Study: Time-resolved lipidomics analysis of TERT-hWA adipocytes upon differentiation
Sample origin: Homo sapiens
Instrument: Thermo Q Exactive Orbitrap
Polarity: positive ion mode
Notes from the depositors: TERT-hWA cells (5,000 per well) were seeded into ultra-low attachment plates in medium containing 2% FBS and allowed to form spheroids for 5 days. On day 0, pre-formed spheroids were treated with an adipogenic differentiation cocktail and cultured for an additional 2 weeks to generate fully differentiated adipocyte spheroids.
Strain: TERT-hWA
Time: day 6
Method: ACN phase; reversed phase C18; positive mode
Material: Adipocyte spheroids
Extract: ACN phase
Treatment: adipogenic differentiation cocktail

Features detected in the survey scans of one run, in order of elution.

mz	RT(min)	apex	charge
1032.7716	32.60	1.5e5	-
719.8544	32.60	1.5e5	-
748.8545	32.60	1.4e5	-
295.1518	32.60	1.4e5	-
277.9103	32.60	1.4e5	-
259.1518	32.60	1.4e5	-
413.8851	32.60	1.3e5	-
399.3082	32.60	1.3e5	-
787.8405	32.60	1.3e5	-
762.8201	32.60	1.3e5	-
855.8285	32.60	1.2e5	-
355.2817	32.60	1.2e5	-
443.3347	32.60	1.2e5	-
830.8076	32.60	1.1e5	-
315.1786	32.60	1.1e5	-
488.9562	32.60	1.0e5	-
816.8417	32.60	9.9e4	-
1100.7573	32.60	9.9e4	-
429.3191	32.60	9.6e4	-
556.9439	32.60	8.8e4	-
966.7831	32.60	8.3e4	-
923.8154	32.60	8.3e4	-
271.1895	32.60	8.1e4	-
379.2527	32.60	7.9e4	-
692.9178	32.60	7.2e4	-
341.2667	32.60	7.2e4	-
898.7962	32.60	6.3e4	-
725.8582	32.60	6.3e4	-
402.3581	32.60	5.9e4	-
257.1360	32.64	1.4e5	-
969.7988	32.64	1.3e5	-
261.1309	32.64	1.2e5	-
284.3312	32.64	1.1e5	-
1179.2790	32.64	1.1e5	2
1111.2909	32.64	1.0e5	2
481.8728	32.64	9.2e4	-
270.9778	32.64	8.8e4	-
334.2223	32.64	8.7e4	-
269.0744	32.64	8.5e4	-
949.3113	32.64	8.2e4	-
